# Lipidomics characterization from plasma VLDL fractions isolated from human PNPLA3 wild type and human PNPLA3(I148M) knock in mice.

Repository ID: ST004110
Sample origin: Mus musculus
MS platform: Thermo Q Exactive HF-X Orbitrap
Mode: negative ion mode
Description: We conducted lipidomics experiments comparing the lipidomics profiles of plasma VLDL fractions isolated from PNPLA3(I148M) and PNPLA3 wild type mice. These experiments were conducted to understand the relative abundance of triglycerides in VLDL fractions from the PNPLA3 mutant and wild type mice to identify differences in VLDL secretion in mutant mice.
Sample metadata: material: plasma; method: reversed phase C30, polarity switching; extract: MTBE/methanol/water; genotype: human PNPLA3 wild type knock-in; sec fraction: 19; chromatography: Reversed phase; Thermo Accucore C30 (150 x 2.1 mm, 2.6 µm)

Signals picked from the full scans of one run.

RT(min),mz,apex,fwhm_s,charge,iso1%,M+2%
21.31,209.154,2.9e5,24,-,-,-
21.31,399.960,2.2e5,12,-,-,-
21.31,367.907,2.1e5,17,-,-,-
21.31,274.977,1.8e5,21,-,-,-
21.31,386.130,1.6e5,45,-,-,-
21.31,497.421,1.4e5,44,-,-,-
21.31,288.140,1.4e5,11,-,-,-
21.31,312.919,1.3e5,25,-,-,-
21.31,536.885,1.2e5,21,-,-,-
21.31,457.168,1.1e5,8,-,-,-
21.31,255.110,1.0e5,6,-,-,-
21.33,342.054,1.9e5,17,-,-,-
21.33,400.109,1.6e5,39,-,-,-
21.33,246.978,1.5e5,27,-,-,-
21.33,691.619,1.3e5,75,-,-,-
21.33,526.475,1.3e5,29,-,-,-
21.33,793.765,1.2e5,12,-,-,-
21.33,504.878,1.1e5,54,-,-,-
21.33,301.077,1.1e5,16,-,-,-
21.34,581.578,1.7e5,67,-,-,-
21.34,300.082,1.2e5,63,-,-,-
21.34,276.104,1.1e5,12,-,-,-
21.34,1866.945,9.6e4,8,-,-,-
21.36,470.940,2.8e5,170,-,-,-
21.36,490.859,1.2e5,48,-,-,-
21.36,490.963,1.1e5,10,-,-,-
21.36,656.949,8.7e4,13,-,-,-
21.37,485.162,1.2e5,10,-,-,-
21.37,208.073,8.4e4,10,-,-,-
21.38,231.110,1.6e5,42,-,-,-
21.38,653.638,1.5e5,24,-,-,-
21.38,1466.970,1.0e5,10,-,-,-
21.40,262.990,1.1e5,14,-,-,-
21.41,610.589,1.4e5,17,-,-,-
21.41,527.445,1.1e5,14,-,-,-
21.41,572.822,9.0e4,5,-,-,-
21.43,247.094,1.0e5,10,-,-,-
21.43,343.174,9.2e4,5,-,-,-
21.43,574.820,8.4e4,7,-,-,-
21.43,570.891,8.1e4,5,-,-,-
21.44,764.760,2.1e5,7,-,-,-
21.44,638.621,1.7e5,18,-,-,-
21.44,247.980,1.1e5,7,-,-,-
21.46,721.709,1.5e5,4,-,-,-
21.46,535.936,1.2e5,10,-,-,-
21.46,571.519,1.0e5,20,-,-,-
21.46,683.654,9.4e4,17,-,-,-
21.47,472.912,1.4e5,43,-,-,-
21.47,792.791,1.1e5,4,-,-,-
21.47,228.994,9.6e4,10,-,-,-
21.49,250.160,1.2e5,37,-,-,-
21.49,727.649,1.1e5,18,-,-,-
21.49,572.888,1.1e5,9,-,-,-
21.49,484.446,9.4e4,8,-,-,-
21.50,428.964,3.3e5,87,-,-,-
21.50,619.605,1.9e5,14,-,-,-
21.50,554.506,1.0e5,14,-,-,-
21.50,566.893,9.3e4,10,-,-,-
21.52,250.981,1.2e5,23,-,-,-
21.52,426.951,1.1e5,15,-,-,-
21.52,548.884,8.4e4,4,-,-,-
21.53,371.169,1.4e5,46,-,-,-
21.53,247.794,1.3e5,10,-,-,-
21.53,512.478,1.1e5,15,-,-,-
21.53,227.115,9.6e4,12,-,-,-
21.53,469.427,8.7e4,10,-,-,-
21.54,468.451,1.4e5,145,-,-,-
21.54,497.459,1.1e5,37,-,-,-
21.54,229.916,9.9e4,11,-,-,-
21.56,605.589,2.5e5,36,-,-,-
21.56,793.630,1.3e5,23,-,-,-
21.56,470.914,1.1e5,4,-,-,-
21.56,665.675,8.9e4,13,-,-,-
21.57,245.989,1.2e5,20,-,-,-
21.57,744.599,1.1e5,14,-,-,-
21.59,284.943,1.1e5,8,-,-,-
21.60,651.659,1.1e5,12,-,-,-
21.60,276.104,1.1e5,10,-,-,-
21.62,690.956,3.0e5,117,-,-,-
21.62,539.468,1.3e5,31,-,-,-
21.62,227.028,9.3e4,22,-,-,-
21.63,248.730,2.4e5,18,-,-,-
21.63,249.150,1.8e5,91,-,-,-
21.63,738.584,1.3e5,5,-,-,-
21.63,362.876,1.1e5,5,-,-,-
21.63,239.129,1.0e5,17,-,-,-
21.63,201.113,8.7e4,7,-,-,-
21.65,367.907,1.3e5,16,-,-,-
21.65,503.908,1.2e5,7,-,-,-
21.65,568.892,9.2e4,10,-,-,-
21.66,202.929,2.0e5,17,-,-,-
21.66,763.606,1.6e5,82,-,-,-
21.66,535.936,1.6e5,11,-,-,-
21.66,287.070,1.5e5,33,-,-,-
21.66,346.997,1.5e5,17,-,-,-
21.66,362.941,1.4e5,7,-,-,-
21.66,1866.945,1.4e5,6,-,-,-
21.66,285.968,1.2e5,17,-,-,-
21.66,333.939,1.0e5,10,-,-,-
21.68,218.078,1.9e5,159,-,-,-
21.68,226.966,1.8e5,18,-,-,-
21.68,442.895,1.5e5,12,-,-,-
21.68,399.960,1.4e5,46,-,-,-
21.68,257.126,1.1e5,17,-,-,-
21.68,303.132,1.1e5,11,-,-,-
21.68,572.823,1.1e5,7,-,-,-
21.68,401.926,1.0e5,11,-,-,-
21.68,286.116,1.0e5,5,-,-,-
21.68,817.779,8.3e4,7,-,-,-
21.69,264.934,1.4e5,11,-,-,-
21.69,771.965,1.0e5,17,-,-,-
21.69,540.835,8.9e4,5,-,-,-
21.69,489.931,8.3e4,7,-,-,-
21.70,400.109,1.2e5,9,-,-,-
21.70,817.840,1.2e5,9,-,-,-
21.70,578.870,1.1e5,13,-,-,-
21.70,727.601,1.0e5,21,-,-,-
21.72,727.649,1.5e5,8,-,-,-
21.72,789.747,1.0e5,10,-,-,-
21.73,556.872,1.5e5,95,-,-,-
21.73,1466.973,1.3e5,11,-,-,-
21.73,300.976,1.3e5,23,-,-,-
21.73,262.990,1.2e5,33,-,-,-
21.73,484.447,9.3e4,8,-,-,-
21.73,249.219,9.3e4,8,-,-,-
21.73,656.949,8.6e4,10,-,-,-
21.73,1012.876,8.5e4,3,-,-,-
21.75,384.949,1.5e5,20,-,-,-
21.75,508.869,1.1e5,18,-,-,-
21.75,229.108,8.5e4,3,-,-,-
21.76,610.566,1.2e5,7,-,-,-
21.76,362.876,1.1e5,4,-,-,-
21.76,201.113,9.6e4,13,-,-,-
21.76,315.143,8.4e4,10,-,-,-
21.78,710.649,1.9e5,38,-,-,-
21.78,470.914,1.1e5,13,-,-,-
21.78,247.094,1.1e5,11,-,-,-
21.78,429.136,9.1e4,9,-,-,-
21.79,202.918,1.2e5,10,-,-,-
21.79,845.872,1.1e5,7,-,-,-
21.80,570.890,1.0e5,18,-,-,-
21.80,849.828,9.6e4,8,-,-,-
21.80,567.498,9.3e4,6,-,-,-
21.82,286.027,1.3e5,12,-,-,-
21.82,236.930,1.2e5,19,-,-,-
21.82,947.937,1.1e5,4,-,-,-
21.82,486.953,1.1e5,13,-,-,-
21.82,427.157,9.6e4,6,-,-,-
21.82,511.436,9.2e4,6,-,-,-
21.83,484.955,2.8e5,57,-,-,-
21.83,224.882,2.1e5,24,-,-,-
21.83,412.109,8.1e4,7,-,-,-
21.85,609.564,2.1e5,50,-,-,-
21.85,633.620,2.0e5,51,-,-,-
21.85,278.111,1.3e5,28,-,-,-
21.85,505.904,9.2e4,8,-,-,-
21.86,571.520,1.0e5,19,-,-,-
21.88,766.738,1.4e5,11,-,-,-
21.88,714.625,1.2e5,12,-,-,-
21.88,860.593,1.2e5,39,-,-,-
21.88,581.578,1.0e5,20,-,-,-
21.88,249.023,1.0e5,4,-,-,-
21.88,239.129,8.3e4,10,-,-,-
21.89,248.949,2.7e5,12,-,-,-
21.89,920.910,1.3e5,16,-,-,-
21.89,255.110,9.9e4,8,-,-,-
21.89,567.561,9.5e4,10,-,-,-
21.89,308.997,9.0e4,6,-,-,-
21.91,525.472,3.0e5,21,-,-,-
21.91,762.603,2.8e5,215,-,-,-
21.91,719.588,2.4e5,49,-,-,-
21.91,245.989,1.0e5,12,-,-,-
21.92,497.440,2.0e5,159,-,-,-
21.92,274.977,1.4e5,6,-,-,-
21.92,1012.876,1.3e5,30,-,-,-
21.92,548.884,1.3e5,18,-,-,-
21.92,444.974,1.2e5,5,-,-,-
21.92,484.446,1.1e5,14,-,-,-
21.92,709.702,1.1e5,10,-,-,-
21.92,572.888,1.1e5,11,-,-,-
21.92,490.859,1.1e5,25,-,-,-
21.92,341.158,1.0e5,17,-,-,-
21.92,540.835,9.3e4,5,-,-,-
21.94,757.649,1.4e5,10,-,-,-
21.94,442.895,1.3e5,12,-,-,-
21.94,748.621,1.3e5,23,-,-,-
21.94,250.981,1.2e5,9,-,-,-
21.94,634.624,1.2e5,9,-,-,-
21.94,620.608,1.0e5,5,-,-,-
21.94,361.083,8.7e4,16,-,-,-
21.94,490.963,8.7e4,4,-,-,-
21.95,625.605,1.3e5,6,-,-,-
21.95,384.084,1.2e5,17,-,-,-
21.95,727.651,1.2e5,9,-,-,-
21.95,504.877,1.1e5,19,-,-,-
21.95,544.968,9.1e4,10,-,-,-
21.95,679.692,8.7e4,13,-,-,-
21.95,237.088,8.7e4,13,-,-,-
21.95,215.165,8.1e4,7,-,-,-
21.97,653.637,1.8e5,44,-,-,-
